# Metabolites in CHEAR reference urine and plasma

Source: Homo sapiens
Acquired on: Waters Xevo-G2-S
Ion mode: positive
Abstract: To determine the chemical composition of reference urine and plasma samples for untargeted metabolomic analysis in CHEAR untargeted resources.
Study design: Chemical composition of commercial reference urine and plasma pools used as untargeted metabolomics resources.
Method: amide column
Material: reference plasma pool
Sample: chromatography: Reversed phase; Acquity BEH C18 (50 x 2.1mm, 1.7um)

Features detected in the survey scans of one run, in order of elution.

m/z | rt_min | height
757.037 | 0.42 | 4.0e2
787.457 | 0.42 | 3.7e2
717.085 | 0.42 | 3.1e2
769.113 | 0.43 | 1.5e3
409.180 | 0.43 | 1.4e3
499.408 | 0.43 | 1.4e3
722.532 | 0.43 | 1.1e3
590.401 | 0.43 | 1.1e3
432.288 | 0.43 | 1.0e3
359.998 | 0.43 | 8.7e2
714.122 | 0.43 | 8.5e2
555.459 | 0.43 | 7.2e2
507.334 | 0.43 | 6.9e2
591.448 | 0.43 | 6.3e2
473.123 | 0.43 | 6.1e2
595.412 | 0.43 | 4.5e2
648.475 | 0.43 | 4.0e2
528.402 | 0.43 | 4.0e2
481.264 | 0.43 | 3.8e2
683.468 | 0.43 | 3.0e2
344.229 | 0.45 | 1.6e3
655.374 | 0.45 | 1.0e3
547.395 | 0.45 | 1.0e3
612.363 | 0.45 | 4.8e2
427.289 | 0.45 | 4.5e2
722.463 | 0.45 | 4.4e2
679.440 | 0.45 | 4.3e2
461.021 | 0.45 | 4.2e2
430.265 | 0.45 | 3.0e2
404.955 | 0.45 | 2.8e2
810.528 | 0.45 | 2.7e2
471.095 | 0.47 | 1.5e3
825.236 | 0.47 | 1.3e3
635.446 | 0.47 | 6.6e2
768.204 | 0.47 | 5.7e2
556.277 | 0.47 | 4.7e2
824.243 | 0.47 | 4.6e2
602.473 | 0.47 | 3.8e2
646.500 | 0.47 | 3.0e2
869.180 | 0.47 | 2.6e2
614.885 | 0.48 | 1.5e3
414.269 | 0.48 | 9.2e2
680.438 | 0.48 | 9.2e2
261.146 | 0.48 | 4.0e2
552.349 | 0.48 | 3.5e2
752.534 | 0.50 | 3.2e2
388.244 | 0.52 | 5.0e2
417.016 | 0.53 | 1.0e3
661.491 | 0.53 | 5.6e2
677.477 | 0.53 | 3.0e2
414.249 | 0.55 | 4.5e2
679.505 | 0.55 | 3.7e2
769.552 | 0.57 | 1.2e3
751.512 | 0.57 | 7.9e2
547.368 | 0.57 | 7.6e2
503.355 | 0.57 | 7.2e2
674.508 | 0.57 | 5.6e2
672.536 | 0.58 | 9.9e2
702.550 | 0.58 | 9.2e2
619.437 | 0.58 | 8.9e2
658.518 | 0.60 | 1.2e3
595.362 | 0.60 | 7.2e2
703.556 | 0.60 | 7.0e2
637.394 | 0.60 | 6.3e2
825.224 | 0.62 | 9.8e2
727.463 | 0.62 | 9.1e2
524.342 | 0.62 | 6.7e2
790.606 | 0.62 | 6.3e2
690.505 | 0.62 | 3.4e2
699.408 | 0.66 | 1.6e3
555.448 | 0.66 | 5.6e2
657.019 | 0.67 | 1.6e3
313.239 | 0.67 | 1.6e3
768.155 | 0.67 | 1.4e3
400.279 | 0.67 | 8.8e2
416.031 | 0.67 | 8.2e2
418.042 | 0.67 | 7.6e2
131.168 | 0.69 | 1.4e3
400.299 | 0.69 | 1.1e3
349.203 | 0.69 | 1.1e3
401.346 | 0.69 | 4.4e2
116.054 | 0.71 | 1.6e3
769.129 | 0.71 | 1.3e3
392.286 | 0.71 | 1.2e3
417.068 | 0.71 | 1.1e3
823.224 | 0.71 | 9.0e2
471.121 | 0.71 | 8.1e2
655.070 | 0.71 | 7.2e2
472.366 | 0.71 | 5.1e2
131.159 | 0.72 | 1.4e3
450.335 | 0.72 | 1.3e3
657.011 | 0.72 | 1.3e3
655.004 | 0.72 | 1.2e3
713.063 | 0.72 | 1.1e3
478.320 | 0.72 | 1.1e3
767.126 | 0.72 | 1.0e3
657.055 | 0.72 | 9.6e2
771.145 | 0.72 | 8.9e2
825.210 | 0.72 | 7.5e2
393.187 | 0.72 | 7.0e2
425.330 | 0.72 | 6.3e2
498.330 | 0.72 | 6.2e2
547.369 | 0.72 | 4.8e2
210.111 | 0.72 | 4.7e2
472.349 | 0.74 | 1.6e3
503.379 | 0.74 | 1.3e3
424.347 | 0.74 | 1.2e3
114.067 | 0.74 | 8.6e2
499.368 | 0.74 | 8.5e2
715.085 | 0.74 | 8.2e2
652.414 | 0.74 | 8.1e2
648.465 | 0.74 | 6.5e2
614.492 | 0.74 | 6.1e2
608.412 | 0.74 | 5.6e2
365.157 | 0.76 | 1.6e3
363.239 | 0.76 | 1.3e3
591.398 | 0.76 | 1.1e3
565.364 | 0.76 | 1.1e3
554.468 | 0.76 | 1.0e3
415.308 | 0.76 | 9.5e2
620.435 | 0.76 | 9.0e2
608.357 | 0.76 | 6.5e2
526.405 | 0.76 | 6.4e2
692.499 | 0.76 | 5.9e2
591.468 | 0.76 | 5.4e2
426.295 | 0.76 | 5.2e2
565.563 | 0.76 | 5.0e2
502.351 | 0.78 | 1.2e3
810.566 | 0.78 | 1.1e3
472.360 | 0.78 | 8.7e2
472.303 | 0.78 | 8.1e2
554.425 | 0.78 | 7.9e2
534.302 | 0.78 | 7.5e2
810.527 | 0.78 | 7.2e2
450.356 | 0.78 | 6.7e2
811.560 | 0.78 | 6.7e2
522.336 | 0.78 | 5.7e2
414.268 | 0.78 | 4.6e2
730.506 | 0.78 | 4.5e2
766.521 | 0.79 | 1.6e3
608.387 | 0.79 | 1.6e3
453.201 | 0.79 | 1.4e3
576.411 | 0.79 | 1.2e3
736.553 | 0.79 | 1.0e3
723.487 | 0.79 | 7.4e2
722.554 | 0.79 | 7.4e2
556.441 | 0.79 | 7.4e2
772.616 | 0.79 | 5.7e2
548.396 | 0.79 | 4.6e2
530.373 | 0.81 | 9.6e2
736.524 | 0.81 | 8.7e2
658.511 | 0.81 | 8.5e2
426.209 | 0.81 | 8.0e2
415.282 | 0.81 | 6.9e2
532.385 | 0.81 | 6.2e2
702.541 | 0.81 | 5.6e2
335.237 | 0.81 | 5.4e2
746.571 | 0.81 | 5.2e2
728.598 | 0.81 | 5.0e2
790.574 | 0.81 | 4.9e2
582.297 | 0.81 | 4.0e2
416.060 | 0.81 | 3.0e2
635.439 | 0.83 | 1.5e3
766.557 | 0.83 | 1.1e3
596.306 | 0.83 | 9.9e2
111.020 | 0.83 | 5.6e2
714.067 | 0.83 | 4.4e2
728.578 | 0.83 | 3.7e2
472.335 | 0.84 | 1.6e3
679.494 | 0.84 | 1.5e3
472.320 | 0.84 | 1.1e3
490.285 | 0.84 | 6.4e2
416.263 | 0.84 | 5.4e2
141.991 | 0.84 | 5.0e2
526.418 | 0.86 | 8.4e2
488.343 | 0.86 | 7.8e2
636.457 | 0.86 | 7.8e2
810.593 | 0.86 | 6.7e2
790.605 | 0.86 | 5.7e2
280.093 | 0.86 | 4.6e2
437.236 | 0.88 | 1.1e3
766.505 | 0.88 | 6.9e2
337.204 | 0.88 | 6.1e2
417.017 | 0.88 | 5.7e2
541.252 | 0.88 | 5.3e2
470.359 | 0.88 | 4.7e2
614.403 | 0.88 | 4.3e2
523.292 | 0.88 | 4.2e2
854.602 | 0.88 | 4.0e2
904.699 | 0.88 | 3.7e2
679.463 | 0.89 | 1.6e3
611.354 | 0.89 | 1.2e3
336.208 | 0.89 | 9.8e2
723.529 | 0.89 | 9.8e2
425.318 | 0.89 | 9.1e2
766.493 | 0.89 | 7.7e2
321.198 | 0.89 | 6.6e2
503.359 | 0.89 | 6.4e2
476.341 | 0.89 | 6.3e2
514.388 | 0.89 | 6.0e2
